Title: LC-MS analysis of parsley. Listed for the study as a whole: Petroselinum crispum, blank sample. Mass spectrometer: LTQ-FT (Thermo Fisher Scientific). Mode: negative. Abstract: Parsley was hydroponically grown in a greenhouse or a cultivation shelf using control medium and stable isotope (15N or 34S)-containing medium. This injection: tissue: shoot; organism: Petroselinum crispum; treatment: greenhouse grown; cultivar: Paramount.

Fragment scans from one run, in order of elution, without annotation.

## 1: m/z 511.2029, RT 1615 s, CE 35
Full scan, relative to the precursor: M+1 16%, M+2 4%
494.657 3
493.309 100
491.982 2
475.389 35
469.306 5
467.255 9
465.114 11
459.283 2
451.102 35
436.171 7
435.371 2
429.083 2
424.176 5
421.376 11
418.934 5
406.731 7
395.273 4
393.251 3
391.041 11
387.063 5
377.034 4
361.138 4
338.186 2
337.343 3
335.264 57
321.016 2
317.120 5
298.066 3
258.773 3
215.054 2
195.204 4
188.141 2
174.885 19
160.985 17
157.054 8
149.025 3

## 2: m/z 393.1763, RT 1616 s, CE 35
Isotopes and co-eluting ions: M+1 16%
375.180 13
361.148 3
347.145 100
343.253 2
309.282 10
303.359 3
295.163 30
261.248 5
230.954 5
213.007 5
178.944 15
176.946 2

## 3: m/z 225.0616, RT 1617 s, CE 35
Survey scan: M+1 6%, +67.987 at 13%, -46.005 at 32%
209.976 6
207.150 12
181.191 4
179.036 100
163.036 2
136.995 2

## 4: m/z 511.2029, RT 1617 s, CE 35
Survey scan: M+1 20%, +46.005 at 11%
493.279 100
475.247 15
465.131 7
463.930 4
460.197 15
451.166 37
431.266 6
429.066 12
423.198 3
419.107 5
411.102 3
406.985 3
402.945 4
393.190 10
391.253 9
389.434 4
377.206 4
376.320 2
363.259 2
354.888 2
352.971 4
349.403 6
340.979 9
335.203 60
328.719 2
308.969 2
308.206 3
295.133 4
257.290 6
232.038 3
227.286 2
215.051 5
209.971 3
174.930 9
161.194 8
157.078 12

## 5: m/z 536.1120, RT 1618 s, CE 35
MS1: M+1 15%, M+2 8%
519.136 30
518.097 96
503.105 19
502.140 60
500.062 6
485.202 8
484.174 21
474.164 4
471.308 30
470.209 100
461.095 9
458.224 6
453.291 9
452.188 35
440.199 5
435.173 10
433.220 5
426.248 9
408.247 11
407.034 28
395.106 7
389.070 4
384.230 6
383.243 13
374.188 9
373.140 33
357.345 4
342.226 6
341.177 29
323.170 12
320.001 6
288.095 4
272.107 5
254.118 18
197.110 6
179.116 4

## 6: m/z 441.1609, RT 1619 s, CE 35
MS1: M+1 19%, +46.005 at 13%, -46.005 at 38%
423.254 21
405.299 6
395.258 100
383.168 3
381.194 15
379.146 3
360.886 2
339.107 4
323.198 3
320.851 2
293.092 2
279.146 4
265.174 15
191.081 4
174.930 8
173.010 3
161.066 4
128.934 2

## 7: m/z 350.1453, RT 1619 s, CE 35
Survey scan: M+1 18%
332.205 3
242.202 3
230.136 15
188.151 100
184.115 15
172.160 4
170.051 6
156.042 2
142.000 5

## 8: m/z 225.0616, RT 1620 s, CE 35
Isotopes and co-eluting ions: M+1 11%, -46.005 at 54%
210.058 7
208.906 3
207.031 10
181.157 2
179.017 100
165.080 3

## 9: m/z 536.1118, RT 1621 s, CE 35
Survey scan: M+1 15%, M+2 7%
519.209 27
518.134 91
503.152 16
502.140 56
500.100 5
485.267 7
484.159 21
471.250 26
470.195 100
461.194 8
458.169 9
453.234 10
452.165 33
440.230 6
435.197 10
434.169 4
433.238 4
426.293 7
417.225 3
408.195 11
407.149 29
401.189 3
395.181 6
389.004 3
384.187 3
383.198 14
374.274 6
373.186 32
342.176 7
341.193 29
323.218 12
320.074 6
288.035 3
272.307 6
254.122 16
197.076 8

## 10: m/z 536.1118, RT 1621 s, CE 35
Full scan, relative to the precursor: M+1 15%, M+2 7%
520.196 60
519.135 93
504.246 20
503.195 49
502.272 21
486.178 12
485.115 21
484.163 6
472.295 23
471.202 100
470.205 47
463.127 6
462.170 6
459.170 6
454.315 8
453.231 33
452.243 19
436.143 5
435.188 9
434.228 7
427.240 8
409.212 17
408.111 27
407.040 13
384.175 9
383.245 10
375.120 14
374.098 25
373.120 19
342.183 18
341.168 20
324.225 9
323.124 10
255.165 9
254.100 17
197.179 7

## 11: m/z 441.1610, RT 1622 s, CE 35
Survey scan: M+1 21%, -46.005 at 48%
423.222 21
418.106 4
405.160 6
397.057 3
395.208 100
383.110 2
381.176 6
351.266 2
338.290 4
323.109 5
278.794 3
265.272 5
193.199 3
190.943 4
174.896 2
161.015 6
158.965 4
156.815 3

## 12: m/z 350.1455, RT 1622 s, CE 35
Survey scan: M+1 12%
230.099 17
188.024 100
184.094 16
172.113 5
170.091 6
142.171 5

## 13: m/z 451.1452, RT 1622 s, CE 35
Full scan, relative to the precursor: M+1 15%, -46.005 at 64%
434.199 8
433.188 100
421.241 9
415.124 14
413.320 8
405.161 16
393.106 20
390.861 7
389.283 21
379.382 10
364.099 58
363.339 35
361.051 7
359.280 13
353.292 52
349.194 9
335.072 6
332.312 47
331.161 16
321.284 15
319.315 10
316.733 9
307.036 15
306.160 11
295.229 25
289.322 45
287.149 14
273.053 8
254.071 7
226.922 8
221.189 6
201.018 7
179.037 48
173.013 7
133.091 9

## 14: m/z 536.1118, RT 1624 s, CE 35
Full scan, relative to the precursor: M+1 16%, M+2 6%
520.105 58
519.146 100
504.240 24
503.158 51
502.173 17
486.111 11
485.192 22
484.313 8
472.155 19
471.227 96
470.236 51
462.026 8
459.189 6
454.206 9
453.256 36
452.271 19
437.137 6
436.257 7
435.237 7
427.220 9
409.164 19
408.174 26
407.092 10
396.190 6
384.195 12
383.106 12
375.267 10
374.232 23
373.134 18
342.144 19
341.087 22
324.235 8
323.159 12
255.212 8
254.143 17
197.138 6

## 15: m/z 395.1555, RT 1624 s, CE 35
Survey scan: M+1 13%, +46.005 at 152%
377.161 47
351.133 7
350.295 8
349.137 58
347.185 10
332.826 4
321.358 3
311.256 3
309.332 3
307.204 4
293.202 100
276.959 3
275.066 3
263.135 79
233.075 65
231.153 6
215.169 6
197.176 2
191.071 24
173.123 4
160.968 49
159.062 3
152.937 8
148.979 23
143.061 7
130.961 10
125.100 26
119.052 5
113.056 6

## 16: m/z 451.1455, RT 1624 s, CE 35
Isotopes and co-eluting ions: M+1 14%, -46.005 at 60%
436.200 18
433.317 100
431.203 17
421.413 20
407.022 54
405.134 61
379.256 81
369.093 18
365.080 22
364.085 53
363.224 59
362.188 14
346.075 9
331.918 14
330.921 20
319.177 16
307.188 12
306.178 9
297.037 9
270.282 24
252.832 13
243.132 9
241.167 76
232.961 9
230.075 10
178.848 18
168.204 11

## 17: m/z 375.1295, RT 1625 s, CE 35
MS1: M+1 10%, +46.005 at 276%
359.041 23
358.121 6
357.300 100
356.663 34
345.009 6
337.036 2
333.225 3
331.225 13
327.349 3
313.087 5
299.103 2
284.973 9
272.997 4
242.959 8
213.144 98
208.940 2
194.976 6
190.996 8
179.195 5
169.101 6
164.990 23
163.085 6
153.196 2

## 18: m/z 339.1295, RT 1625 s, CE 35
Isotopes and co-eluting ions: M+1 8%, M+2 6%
321.259 4
295.272 3
292.969 70
292.331 7
279.144 5
274.877 3
235.134 100
207.106 4
178.884 3

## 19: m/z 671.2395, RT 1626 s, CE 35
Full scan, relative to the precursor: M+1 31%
653.426 11
652.680 3
627.192 5
625.153 3
595.458 4
556.326 5
523.115 2
506.998 3
506.251 2
495.123 2
449.497 3
434.072 2
349.030 4
329.199 22
306.926 3
295.204 100
262.859 2

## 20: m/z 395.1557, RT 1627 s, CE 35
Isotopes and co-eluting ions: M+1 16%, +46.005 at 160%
377.230 40
365.195 7
359.085 4
351.187 10
350.216 2
349.173 49
347.383 8
333.159 3
319.140 4
307.225 4
303.206 2
293.160 100
280.109 5
273.029 3
263.163 80
233.119 60
231.188 4
214.998 8
191.124 22
160.978 55
159.054 5
152.971 2
149.037 34
143.000 6
130.978 18
125.030 23
112.970 4

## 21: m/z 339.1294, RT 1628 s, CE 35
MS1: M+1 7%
321.151 7
320.150 5
292.907 78
279.063 4
274.888 3
235.113 100
207.106 4
177.191 2

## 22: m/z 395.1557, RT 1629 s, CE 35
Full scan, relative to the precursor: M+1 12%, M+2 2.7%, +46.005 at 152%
379.320 83
378.449 34
361.266 8
353.197 5
351.254 55
337.100 83
335.259 25
329.105 5
321.166 4
307.223 10
297.282 6
294.096 17
293.128 11
279.217 15
275.049 3
265.074 4
264.111 12
263.092 6
235.137 6
234.170 13
233.099 11
221.205 100
200.785 4
192.067 5
191.100 7
175.036 42
173.112 5
161.963 6
161.077 25
159.067 10
157.141 11
148.977 5
131.023 4
129.041 5
125.028 8
112.973 19

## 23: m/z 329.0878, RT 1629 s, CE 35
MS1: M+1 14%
314.103 6
285.090 25
282.931 3
207.045 4
167.097 3
164.999 4
160.977 100
159.086 7
143.014 3
123.071 33
121.926 4
112.902 10
100.879 10

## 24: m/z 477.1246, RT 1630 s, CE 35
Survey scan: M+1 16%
459.166 74
457.483 2
445.191 11
441.235 7
432.854 8
430.953 11
429.239 34
427.175 7
417.143 14
415.159 5
413.170 3
379.219 3
357.363 3
356.124 4
337.139 100
319.046 27
306.337 2
301.192 18
287.108 13
283.172 8
277.167 32
275.045 3
259.032 6
241.223 2
223.029 2
217.065 18
202.965 3
201.106 5
198.926 5
175.034 16
171.097 4
163.079 2
161.022 17
158.935 3
157.018 18
138.993 4

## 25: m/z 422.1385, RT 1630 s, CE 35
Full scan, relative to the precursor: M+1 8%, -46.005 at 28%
405.135 3
403.985 59
389.926 12
386.249 16
378.237 10
375.902 100
374.947 5
372.110 5
359.257 4
358.054 4
356.420 4
350.203 7
347.931 2
335.115 5
332.055 18
330.121 6
322.018 7
318.127 8
317.295 4
308.047 4
301.143 9
272.297 8
264.269 3
226.249 3
215.235 3
209.888 2
199.016 4
183.917 4

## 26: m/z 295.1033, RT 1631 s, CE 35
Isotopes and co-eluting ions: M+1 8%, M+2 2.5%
279.150 3
251.093 4
249.121 19
180.969 26
178.933 36
174.973 2
160.977 22
149.080 4
142.947 55
133.082 26
130.946 34
125.045 9
118.981 95
115.011 3
112.988 100
106.930 2
101.017 56
94.908 4
88.943 68
87.020 10

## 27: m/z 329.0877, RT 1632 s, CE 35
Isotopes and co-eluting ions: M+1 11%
314.019 7
311.072 3
285.110 21
282.961 3
167.014 4
164.927 2
160.967 100
158.936 9
142.936 4
123.051 34
112.927 9
100.974 9
98.958 2

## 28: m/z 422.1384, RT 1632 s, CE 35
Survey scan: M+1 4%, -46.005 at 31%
405.400 12
404.061 67
386.033 5
379.336 5
378.143 77
377.330 34
376.049 100
368.328 16
364.224 5
361.768 38
358.049 6
355.269 10
344.024 8
334.177 5
330.207 14
328.285 13
322.105 13
318.034 7
310.137 5
307.378 11
306.189 12
290.979 20
290.197 22
288.125 20
273.161 8
271.914 7
267.195 10
260.210 16
258.255 22
254.043 19
223.264 16
216.115 11
195.893 6
191.914 6
172.972 12
171.183 6

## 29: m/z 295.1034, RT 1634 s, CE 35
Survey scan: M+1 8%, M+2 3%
249.097 16
181.110 15
178.953 31
160.955 27
148.932 15
143.011 56
133.043 31
130.909 24
125.066 8
118.922 92
115.036 4
112.904 100
100.971 70
94.905 3
88.880 56
87.082 5
84.978 5

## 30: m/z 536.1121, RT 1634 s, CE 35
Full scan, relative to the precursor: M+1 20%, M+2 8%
518.114 81
502.150 52
500.165 5
484.212 24
470.268 100
466.143 2
461.124 7
458.249 6
452.147 36
440.253 4
435.236 8
434.107 4
433.175 3
426.193 7
417.157 4
408.179 5
407.068 24
406.396 2
395.113 5
388.983 3
383.216 15
373.096 30
357.334 3
355.092 3
341.231 26
323.253 13
320.024 5
288.001 2
272.141 5
254.083 14
252.161 4
197.145 8
179.018 3

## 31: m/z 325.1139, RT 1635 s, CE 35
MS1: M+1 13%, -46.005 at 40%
308.221 2
307.133 43
298.150 2
295.302 11
293.104 4
289.138 9
281.131 18
278.937 100
263.277 4
253.235 4
251.005 2
245.223 2
238.943 5
232.980 14
225.069 3
223.023 40
213.026 3
209.877 9
206.999 14
195.079 21
181.144 11
178.970 3
168.130 2
163.093 21
143.864 2
139.059 3
131.118 2
123.936 12
117.003 42

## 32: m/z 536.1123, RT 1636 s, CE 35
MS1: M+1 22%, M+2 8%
518.187 100
502.148 56
500.108 6
484.074 25
470.208 96
466.215 5
461.045 7
458.136 8
452.154 44
449.165 3
440.177 5
435.194 9
434.269 6
433.224 3
426.274 10
417.135 3
408.214 6
407.112 32
401.130 3
395.182 6
389.093 3
383.216 13
382.471 4
373.203 38
357.219 5
355.049 4
341.149 32
323.134 20
319.990 5
306.263 4
286.154 3
272.031 4
254.172 20
251.988 3
197.115 5
179.149 4

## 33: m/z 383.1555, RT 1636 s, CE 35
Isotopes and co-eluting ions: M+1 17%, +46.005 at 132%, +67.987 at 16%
365.343 3
336.906 4
293.148 5
251.143 100
233.064 4
161.033 11
149.070 2

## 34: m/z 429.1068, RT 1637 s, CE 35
411.150 17
393.114 2
383.219 100
382.153 5
369.136 6
344.998 3
178.989 3
175.038 6
157.008 3

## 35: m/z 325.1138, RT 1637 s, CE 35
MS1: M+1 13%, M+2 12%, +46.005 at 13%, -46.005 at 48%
309.181 8
306.975 38
305.359 4
293.049 2
282.244 3
281.203 23
278.959 100
267.016 8
265.309 12
255.242 3
251.185 11
250.024 5
247.066 3
237.246 8
233.252 9
223.079 37
217.247 3
210.985 2
207.082 6
203.123 2
197.096 3
195.124 19
179.153 3
166.928 2
163.036 16
161.080 7
145.100 6
143.007 10
130.881 4
123.983 32
118.891 3
117.049 90
115.100 2

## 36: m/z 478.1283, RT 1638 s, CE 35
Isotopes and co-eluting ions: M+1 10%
460.226 100
459.076 11
455.817 10
442.163 17
434.059 25
432.243 50
430.109 57
429.311 10
418.107 14
406.309 7
400.075 11
394.179 6
387.247 10
358.318 7
355.090 11
338.237 79
337.201 48
331.210 14
321.141 7
320.074 12
319.275 7
302.173 12
301.026 13
293.190 11
278.149 14
277.098 13
276.164 9
273.009 6
229.101 8
218.110 15
217.201 30
176.115 13
175.114 10
162.110 6
156.957 15
138.901 12

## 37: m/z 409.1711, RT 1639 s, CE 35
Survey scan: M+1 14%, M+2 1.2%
363.108 100
179.040 10

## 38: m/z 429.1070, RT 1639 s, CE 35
411.116 28
410.141 4
393.068 3
385.085 3
383.269 100
382.353 11
369.163 17
367.059 5
344.938 2
293.062 4
253.038 2
178.900 2
175.078 3
157.040 3

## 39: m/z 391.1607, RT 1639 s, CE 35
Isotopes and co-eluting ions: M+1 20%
376.069 2
373.380 9
362.999 3
347.169 16
345.096 100
332.969 2
327.093 18
303.279 4
297.049 4
262.254 4
229.070 3

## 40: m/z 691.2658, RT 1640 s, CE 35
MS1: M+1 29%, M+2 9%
645.060 3
603.564 3
538.984 2
517.212 3
507.264 2
483.057 3
430.895 2
374.961 3
369.320 3
359.279 2
349.202 5
344.937 7
332.001 3
327.387 2
295.142 100
